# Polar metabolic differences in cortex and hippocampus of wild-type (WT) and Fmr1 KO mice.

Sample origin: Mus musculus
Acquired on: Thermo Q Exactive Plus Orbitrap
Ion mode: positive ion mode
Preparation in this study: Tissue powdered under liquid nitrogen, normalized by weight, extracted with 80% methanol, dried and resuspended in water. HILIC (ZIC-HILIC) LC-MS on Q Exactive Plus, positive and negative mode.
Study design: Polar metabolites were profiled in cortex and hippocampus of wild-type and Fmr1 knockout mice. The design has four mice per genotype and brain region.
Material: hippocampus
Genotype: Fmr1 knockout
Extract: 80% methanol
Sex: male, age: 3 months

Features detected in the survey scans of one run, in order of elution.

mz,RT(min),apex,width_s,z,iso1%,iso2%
110.035,5.79,6.0e5,19,-,-,-
119.035,5.79,5.2e5,22,-,-,-
94.040,5.79,1.3e5,24,-,-,-
275.160,5.79,1.3e5,24,-,-,-
212.105,5.79,1.1e5,7,-,-,-
368.192,5.79,1.0e5,24,-,-,-
150.065,5.79,9.0e4,13,-,-,-
241.180,5.79,8.3e4,19,-,-,-
164.128,5.79,6.8e4,12,-,-,-
119.083,5.82,2.7e5,16,-,-,-
136.994,5.82,1.5e5,14,-,-,-
81.045,5.82,1.4e5,70,-,-,-
359.103,5.82,1.0e5,19,-,-,-
151.057,5.82,9.2e4,10,-,-,-
140.011,5.82,7.5e4,19,-,-,-
393.168,5.82,6.8e4,19,-,-,-
115.123,5.84,6.1e5,228,-,-,-
102.055,5.84,4.0e5,22,-,-,-
137.053,5.84,3.6e5,20,-,-,-
175.071,5.84,2.9e5,16,-,-,-
137.057,5.84,2.5e5,10,-,-,-
270.085,5.84,2.0e5,22,-,-,-
127.073,5.84,1.9e5,17,-,-,-
271.092,5.84,1.8e5,20,-,-,-
214.099,5.84,1.8e5,90,-,-,-
327.141,5.84,1.2e5,17,-,-,-
174.113,5.84,9.3e4,29,-,-,-
292.066,5.84,8.7e4,29,-,-,-
164.092,5.84,8.0e4,30,-,-,-
120.019,5.84,7.6e4,17,-,-,-
292.102,5.84,6.4e4,29,-,-,-
137.062,5.86,3.0e5,12,-,-,-
87.027,5.86,2.0e5,16,-,-,-
137.036,5.86,2.0e5,24,-,-,-
342.177,5.86,1.8e5,17,-,-,-
118.093,5.86,1.5e5,17,-,-,-
118.100,5.86,1.3e5,14,-,-,-
293.075,5.86,1.3e5,30,-,-,-
118.077,5.86,1.1e5,23,-,-,-
227.043,5.86,9.6e4,29,-,-,-
101.108,5.86,6.1e4,12,-,-,-
276.196,5.89,3.3e5,123,1,29,-
126.066,5.89,2.9e5,22,-,-,-
479.149,5.89,2.6e5,20,-,-,-
137.028,5.89,2.4e5,17,-,-,-
258.108,5.89,2.2e5,17,-,-,-
417.376,5.89,1.1e5,77,-,-,-
134.118,5.89,7.7e4,61,-,-,-
156.138,5.89,6.3e4,12,-,-,-
135.028,5.91,2.7e5,16,-,-,-
144.081,5.91,2.4e5,20,-,-,-
357.188,5.91,1.7e5,30,-,-,-
166.107,5.91,9.5e4,16,-,-,-
129.048,5.91,8.1e4,12,-,-,-
356.156,5.91,6.6e4,16,-,-,-
215.094,5.91,6.3e4,54,-,-,-
205.092,5.91,6.1e4,12,-,-,-
130.065,5.91,5.8e4,17,-,-,-
190.084,5.91,4.6e4,10,-,-,-
239.139,5.94,4.8e5,139,-,-,-
118.091,5.94,3.5e5,14,-,-,-
159.092,5.94,2.7e5,19,-,-,-
313.052,5.94,2.4e5,36,-,-,-
132.081,5.94,1.7e5,19,-,-,-
752.159,5.94,1.5e5,9,-,-,-
652.429,5.94,1.4e5,23,-,-,-
194.022,5.94,7.2e4,7,-,-,-
218.150,5.94,6.8e4,24,-,-,-
234.145,5.96,2.4e5,19,-,-,-
143.082,5.96,1.6e5,27,-,-,-
316.284,5.96,7.9e4,61,-,-,-
115.054,5.96,6.5e4,13,-,-,-
146.060,5.98,5.0e5,20,-,-,-
118.065,5.98,3.1e5,23,-,-,-
170.060,5.98,1.3e5,19,-,-,-
212.105,5.98,8.9e4,6,-,-,-
365.207,5.98,6.8e4,61,-,-,-
147.076,6.01,1.9e5,27,-,-,-
249.061,6.01,1.2e5,14,-,-,-
129.066,6.03,4.8e5,25,-,-,-
171.076,6.03,4.2e5,23,-,-,-
98.097,6.03,1.6e5,167,-,-,-
227.079,6.03,1.6e5,17,-,-,-
246.164,6.03,1.2e5,25,-,-,-
286.958,6.03,8.0e4,92,-,-,-
142.086,6.03,8.0e4,49,-,-,-
246.079,6.03,6.1e4,12,-,-,-
534.155,6.06,2.9e5,16,1,26,-
284.197,6.06,2.0e5,67,-,-,-
131.162,6.06,1.3e5,54,-,-,-
179.048,6.06,7.7e4,27,-,-,-
192.087,6.06,6.1e4,10,-,-,-
113.071,6.06,5.0e4,19,-,-,-
163.075,6.06,4.2e4,12,-,-,-
184.060,6.08,4.9e5,30,1,10,-
367.143,6.08,2.5e5,26,-,-,-
156.065,6.08,1.3e5,27,-,-,-
373.321,6.08,8.3e4,55,-,-,-
243.053,6.08,7.0e4,9,-,-,-
83.086,6.10,6.7e4,36,-,-,-
